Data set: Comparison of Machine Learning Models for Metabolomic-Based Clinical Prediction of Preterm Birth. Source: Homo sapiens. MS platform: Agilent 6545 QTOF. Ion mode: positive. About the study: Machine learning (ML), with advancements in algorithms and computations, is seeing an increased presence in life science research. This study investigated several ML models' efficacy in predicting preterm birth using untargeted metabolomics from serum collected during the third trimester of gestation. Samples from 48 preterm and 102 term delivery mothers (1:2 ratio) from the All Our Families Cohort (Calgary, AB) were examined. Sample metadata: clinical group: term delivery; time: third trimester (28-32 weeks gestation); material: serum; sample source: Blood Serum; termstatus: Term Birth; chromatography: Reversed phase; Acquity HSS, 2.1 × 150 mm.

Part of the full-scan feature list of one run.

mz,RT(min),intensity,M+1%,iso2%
155.117,1.66,5.6e2,-,-
241.067,1.67,6.7e2,-,-
251.021,1.67,5.8e2,-,-
186.056,1.68,5.6e2,-,-
251.136,1.69,1.2e3,-,-
118.028,1.69,5.2e2,-,-
174.052,1.69,6.6e2,-,-
137.019,1.70,7.7e2,-,-
136.112,1.70,5.3e2,-,-
218.138,1.70,5.6e2,-,-
225.123,1.71,1.9e3,-,-
204.123,1.71,1.8e3,-,-
246.206,1.71,7.8e2,-,-
153.066,1.72,2.5e3,-,-
152.070,1.72,2.3e3,-,-
247.105,1.72,1.7e3,-,-
88.075,1.72,1.6e3,-,-
150.052,1.72,2.9e3,-,-
193.997,1.73,1.2e3,-,-
102.001,1.73,7.1e2,-,-
165.063,1.74,7.6e2,-,-
96.044,1.74,7.9e2,-,-
168.063,1.75,3.9e3,9,-
216.055,1.75,1.1e3,-,-
146.118,1.75,1.0e3,-,-
175.060,1.75,2.3e3,-,-
86.518,1.75,2.1e3,-,-
162.036,1.75,1.3e3,-,-
66.004,1.76,1.6e3,-,-
200.128,1.76,6.7e2,-,-
323.064,1.76,6.2e2,-,-
284.110,1.76,6.3e2,-,-
198.149,1.77,1.9e3,-,-
237.035,1.77,1.0e3,-,-
166.048,1.77,6.4e2,-,-
113.963,1.78,3.4e3,-,-
133.051,1.78,1.5e3,-,-
115.075,1.78,1.5e3,-,-
179.079,1.79,7.4e2,-,-
124.991,1.80,1.1e3,-,-
132.044,1.80,1.1e3,-,-
219.053,1.80,5.2e2,-,-
97.065,1.82,7.7e2,-,-
293.090,1.82,7.6e2,-,-
201.073,1.83,2.3e3,-,-
188.128,1.84,7.1e2,-,-
95.026,1.85,2.9e3,-,-
89.060,1.85,7.4e2,-,-
204.142,1.85,6.5e2,-,-
168.123,1.86,1.6e3,-,-
189.052,1.86,1.3e3,-,-
141.049,1.86,1.1e3,-,-
303.036,1.86,5.7e2,-,-
97.968,1.87,7.2e2,-,-
103.086,1.87,1.5e3,-,-
217.098,1.88,9.0e2,-,-
255.084,1.88,7.4e2,-,-
157.047,1.89,2.7e3,-,-
125.068,1.89,1.5e3,-,-
275.109,1.91,9.6e2,-,-
133.033,1.91,7.7e2,-,-
187.057,1.91,1.4e3,-,-
219.017,1.91,6.6e2,-,-
314.120,1.91,6.2e2,-,-
259.078,1.92,9.7e2,-,-
116.016,1.92,9.6e2,-,-
210.074,1.92,2.0e3,-,-
293.147,1.93,2.6e3,-,-
141.072,1.94,1.3e3,-,-
90.091,1.94,1.2e3,-,-
196.094,1.95,2.4e3,-,-
171.020,1.95,2.1e3,-,-
223.105,1.95,2.0e3,-,-
291.167,1.95,5.7e2,-,-
100.076,1.95,1.6e3,-,-
269.185,1.95,1.1e3,-,-
231.084,1.96,4.1e3,-,-
189.124,1.96,6.1e2,-,-
184.094,1.96,6.1e2,-,-
147.002,1.97,1.6e3,-,-
217.038,1.97,1.1e3,-,-
181.058,1.97,1.1e3,-,-
159.076,1.97,5.3e2,-,-
277.059,1.98,1.7e3,-,-
166.039,1.98,1.6e3,21,-
273.094,1.98,1.1e3,-,-
231.017,1.98,1.1e3,-,-
242.011,1.98,6.6e2,-,-
138.053,1.98,6.3e2,-,-
139.535,1.98,5.8e2,-,-
359.067,1.98,1.1e3,-,-
124.991,1.99,1.2e3,-,-
93.010,1.99,9.7e2,-,-
166.018,1.99,5.4e2,-,-
113.523,1.99,2.4e3,-,-
246.206,1.99,8.2e2,-,-
214.143,1.99,5.5e2,-,-
204.123,2.01,3.6e3,10,-
239.077,2.02,8.6e2,-,-
225.073,2.02,6.0e2,-,-
183.063,2.03,1.1e3,-,-
182.079,2.03,1.3e3,-,-
217.154,2.04,2.9e3,-,-
262.128,2.04,7.6e2,-,-
228.574,2.04,7.0e2,-,-
195.063,2.04,6.1e2,-,-
253.118,2.05,1.2e3,-,-
321.141,2.05,7.7e2,-,-
234.133,2.06,1.8e3,-,-
88.075,2.06,1.3e3,-,-
181.133,2.08,1.0e3,-,-
188.128,2.08,5.9e2,-,-
246.133,2.09,8.1e2,-,-
239.175,2.09,6.8e2,-,-
170.154,2.10,7.5e2,-,-
144.048,2.11,2.6e3,-,-
141.958,2.12,3.7e3,-,-
159.065,2.13,5.6e2,-,-
118.046,2.13,5.2e2,-,-
166.047,2.14,7.2e2,-,-
281.090,2.14,5.8e2,-,-
198.074,2.14,2.8e3,-,-
189.043,2.14,1.9e3,-,-
127.073,2.14,1.1e3,-,-
122.097,2.14,1.1e3,-,-
88.932,2.14,7.2e2,-,-
156.027,2.15,1.5e3,-,-
156.063,2.15,1.1e3,-,-
187.094,2.18,3.3e3,10,-
242.099,2.18,1.0e3,-,-
289.125,2.18,6.3e2,-,-
215.089,2.19,1.5e3,-,-
132.053,2.19,7.7e2,-,-
227.052,2.19,9.4e2,-,-
191.079,2.20,3.4e3,11,-
190.105,2.21,1.5e3,-,-
101.060,2.21,1.0e3,-,-
277.066,2.21,6.7e2,-,-
247.049,2.22,2.3e3,-,-
98.518,2.22,1.2e3,-,-
263.020,2.22,6.0e2,-,-
186.074,2.22,8.1e2,-,-
162.021,2.22,6.0e2,-,-
240.084,2.23,1.1e3,-,-
267.134,2.23,7.2e2,-,-
139.036,2.23,4.2e3,-,-
155.001,2.23,2.9e3,-,-
124.028,2.23,2.9e3,-,-
99.044,2.23,2.8e3,-,-
299.047,2.23,9.0e2,-,-
203.089,2.23,7.8e2,-,-
124.076,2.23,7.3e2,-,-
212.000,2.23,6.0e2,-,-
173.041,2.23,5.6e2,-,-
320.095,2.25,8.6e2,-,-
98.060,2.26,8.4e2,-,-
157.047,2.27,2.8e3,-,-
193.045,2.27,1.1e3,-,-
164.920,2.27,6.9e2,-,-
204.123,2.28,1.1e3,-,-
228.066,2.28,7.3e2,-,-
113.060,2.29,9.5e2,-,-
140.041,2.29,7.1e2,-,-
247.128,2.30,1.0e3,-,-
104.008,2.32,5.7e2,-,-
216.196,2.32,5.5e2,-,-
152.069,2.34,1.7e3,-,-
156.063,2.35,2.3e3,-,-
237.113,2.35,5.1e2,-,-
149.021,2.36,7.0e2,-,-
142.939,2.36,5.2e2,-,-
214.118,2.37,6.1e2,-,-
155.068,2.39,7.8e2,-,-
228.969,2.39,6.4e2,-,-
182.985,2.40,1.1e3,-,-
164.032,2.41,9.2e2,-,-
217.099,2.43,7.4e2,-,-
239.138,2.43,5.4e2,-,-
199.094,2.44,5.7e2,-,-
157.096,2.45,3.3e3,-,-
229.104,2.45,9.0e2,-,-
111.092,2.45,1.7e3,-,-
136.076,2.45,1.3e3,-,-
209.092,2.46,3.9e3,13,-
141.052,2.46,6.1e2,-,-
163.034,2.46,4.0e3,-,-
202.144,2.46,1.8e3,-,-
224.089,2.46,8.1e2,-,-
334.173,2.46,6.4e2,-,-
94.065,2.46,5.5e2,-,-
234.133,2.47,3.3e3,-,-
215.053,2.48,3.1e3,-,-
306.150,2.48,1.7e3,-,-
227.186,2.48,1.2e3,-,-
305.085,2.48,5.6e2,-,-
168.063,2.49,9.6e2,-,-
275.110,2.49,8.3e2,-,-
136.526,2.49,5.7e2,-,-
216.123,2.50,8.5e2,-,-
226.105,2.51,8.8e2,-,-
172.096,2.52,1.7e3,-,-
210.050,2.55,2.7e3,-,-
149.059,2.55,4.1e3,10,-
243.083,2.55,1.9e3,-,-
102.046,2.55,9.4e2,-,-
296.080,2.55,8.1e2,-,-
239.089,2.55,7.7e2,-,-
283.165,2.56,1.9e3,-,-
250.038,2.56,8.6e2,-,-
118.065,2.56,6.4e2,-,-
191.079,2.56,6.1e2,-,-
77.039,2.56,2.0e3,-,-
93.070,2.56,1.2e3,-,-
282.120,2.56,8.7e2,-,-
225.123,2.57,2.9e3,-,-
91.054,2.57,2.1e3,-,-
105.069,2.57,1.1e3,-,-
119.072,2.57,7.7e2,-,-
188.068,2.57,4.0e3,17,-
324.160,2.57,1.5e3,-,-
122.087,2.57,9.8e2,-,-
175.107,2.59,8.9e2,-,-
471.230,2.59,1.2e3,23,-
279.131,2.59,9.1e2,-,-
211.057,2.59,8.2e2,-,-
98.060,2.59,7.6e2,-,-
167.068,2.59,7.0e2,-,-
329.142,2.60,5.8e2,-,-
328.138,2.61,3.2e3,-,-
118.047,2.61,1.4e3,-,-
273.094,2.61,1.1e3,-,-
265.154,2.61,8.1e2,-,-
189.043,2.62,2.5e3,-,-
310.128,2.62,1.3e3,-,-
92.536,2.62,1.2e3,-,-
87.081,2.62,1.1e3,-,-
193.046,2.62,8.3e2,-,-
199.058,2.63,3.0e3,-,-
113.060,2.63,6.9e2,-,-
233.033,2.64,5.5e2,-,-
224.089,2.64,1.1e3,-,-
90.028,2.64,7.6e2,-,-
221.090,2.64,7.1e2,-,-
221.126,2.65,9.3e2,-,-
184.028,2.66,9.9e2,-,-
187.057,2.66,1.3e3,-,-
191.069,2.66,6.2e2,-,-
158.118,2.69,1.7e3,-,-
114.091,2.69,1.7e3,-,-
173.080,2.69,1.2e3,-,-
215.125,2.69,8.7e2,-,-
90.091,2.70,3.1e3,-,-
237.107,2.70,6.4e2,-,-
285.178,2.70,2.7e3,-,-
204.123,2.70,1.4e3,-,-
125.071,2.72,3.1e3,-,-
216.054,2.72,5.6e2,-,-
106.042,2.72,5.2e2,-,-
169.084,2.74,1.3e3,-,-
170.081,2.74,8.7e2,-,-
186.957,2.75,9.0e2,-,-
187.095,2.76,1.2e3,-,-
180.102,2.76,9.1e2,-,-
190.143,2.76,7.8e2,-,-
270.144,2.76,6.8e2,-,-
186.074,2.77,1.4e3,-,-
139.007,2.77,5.4e2,-,-
139.076,2.78,1.8e3,-,-
146.041,2.78,1.1e3,-,-
217.104,2.78,1.1e3,-,-
120.531,2.78,1.2e3,-,-
195.063,2.78,1.0e3,-,-
97.065,2.78,7.7e2,-,-
231.054,2.78,5.6e2,-,-
165.053,2.78,5.3e2,-,-
125.060,2.79,1.5e3,-,-
291.138,2.79,5.6e2,-,-
279.131,2.80,1.0e3,-,-
326.243,2.80,8.3e2,-,-
295.128,2.81,7.3e2,-,-
96.961,2.81,5.7e2,-,-
242.100,2.81,5.2e2,-,-
164.069,2.82,1.4e3,-,-
334.173,2.83,2.0e3,19,-
147.052,2.83,1.1e3,-,-
269.149,2.83,9.7e2,-,-
205.095,2.83,8.7e2,-,-
240.084,2.83,7.7e2,-,-
185.042,2.83,1.2e3,-,-
128.951,2.83,1.1e3,-,-
239.089,2.83,8.1e2,-,-
169.065,2.83,6.2e2,-,-
307.162,2.84,2.6e3,15,-
224.127,2.85,9.1e2,-,-
291.134,2.85,5.8e2,-,-
263.080,2.85,5.5e2,-,-
185.079,2.85,2.6e3,-,-
299.159,2.85,1.5e3,22,-
216.123,2.86,2.6e3,12,-
90.008,2.86,6.0e2,-,-
320.157,2.87,2.0e3,-,-
123.092,2.87,1.1e3,-,-
182.079,2.87,9.4e2,-,-
224.090,2.87,1.8e3,-,-
207.088,2.88,2.7e3,-,-
171.063,2.88,3.4e3,-,-
217.087,2.89,1.4e3,-,-
167.068,2.89,2.7e3,-,-
215.089,2.89,1.3e3,-,-
130.065,2.90,6.8e2,-,-
152.108,2.90,5.1e2,-,-
163.092,2.90,5.1e2,-,-
212.128,2.91,8.8e2,-,-
315.190,2.91,5.9e2,-,-
132.004,2.91,2.7e3,-,-
200.071,2.91,2.1e3,-,-
342.155,2.91,9.3e2,-,-
191.093,2.91,7.4e2,-,-
171.582,2.91,5.8e2,-,-
229.104,2.92,3.5e3,13,-
244.154,2.92,2.2e3,-,-
302.147,2.92,1.9e3,-,-
319.138,2.92,5.2e2,-,-
68.993,2.92,3.3e3,-,-
158.003,2.92,1.2e3,-,-
155.068,2.92,8.1e2,-,-
168.102,2.92,5.2e2,-,-
290.158,2.93,6.2e2,-,-
126.091,2.94,5.9e2,-,-
172.133,2.94,5.5e2,-,-
102.092,2.95,3.2e3,-,-
117.039,2.96,2.7e3,-,-
209.079,2.96,1.3e3,-,-
212.149,2.96,6.6e2,-,-
279.075,2.96,3.6e3,9,-
181.047,2.96,2.8e3,-,-
164.069,2.96,1.8e3,-,-
107.542,2.96,8.0e2,-,-
219.054,2.97,2.9e3,-,-
87.028,2.97,1.0e3,-,-
133.052,2.97,9.1e2,-,-
188.032,2.97,1.2e3,-,-
125.107,2.98,2.7e3,-,-
116.070,2.98,2.6e3,-,-
233.078,2.98,7.1e2,-,-
138.053,2.98,3.9e3,-,-
108.081,2.98,7.6e2,-,-
379.711,2.99,9.7e2,43,-
270.144,2.99,6.2e2,-,-
273.094,2.99,1.8e3,-,-
242.100,2.99,1.2e3,-,-
220.117,2.99,8.3e2,-,-
206.139,2.99,5.4e2,-,-
125.986,3.01,3.5e3,-,-
337.172,3.01,1.0e3,-,-
101.006,3.01,5.2e2,-,-
395.177,3.01,1.3e3,-,-
84.959,3.02,1.8e3,-,-
180.063,3.02,1.2e3,-,-
121.521,3.02,8.1e2,-,-
245.099,3.02,3.6e3,9,-
231.084,3.02,2.1e3,-,-
128.071,3.02,6.3e2,-,-
437.311,3.03,1.6e3,22,-
147.031,3.03,1.4e3,-,-
207.024,3.03,1.2e3,-,-
289.125,3.03,1.1e3,-,-
214.143,3.03,7.4e2,-,-
249.064,3.03,6.7e2,-,-
226.105,3.03,2.3e3,-,-
111.044,3.03,7.8e2,-,-
211.144,3.04,2.1e3,-,-
305.120,3.04,7.6e2,-,-
173.078,3.04,3.2e3,-,-
232.154,3.04,2.9e3,13,-
61.007,3.04,1.1e3,-,-
572.340,3.04,6.8e2,-,-
309.142,3.04,5.5e2,-,-
238.107,3.06,1.7e3,-,-
218.138,3.06,5.4e2,-,-
254.099,3.06,9.9e2,-,-
167.068,3.07,2.0e3,-,-
257.149,3.07,1.8e3,-,-
279.131,3.07,1.3e3,-,-
192.063,3.07,1.3e3,-,-
233.070,3.07,7.6e2,-,-
95.085,3.07,6.7e2,-,-
257.099,3.08,2.7e3,12,-
229.068,3.08,2.9e3,12,-
181.072,3.08,2.6e3,-,-
190.047,3.08,1.4e3,-,-
465.246,3.08,6.6e2,-,-
247.049,3.08,5.3e2,-,-
432.223,3.09,2.0e3,-,-
215.089,3.09,1.6e3,-,-
293.147,3.09,6.9e2,-,-
207.060,3.09,6.0e2,-,-
113.096,3.09,5.4e2,-,-
239.089,3.09,2.2e3,-,-
182.079,3.09,1.7e3,-,-
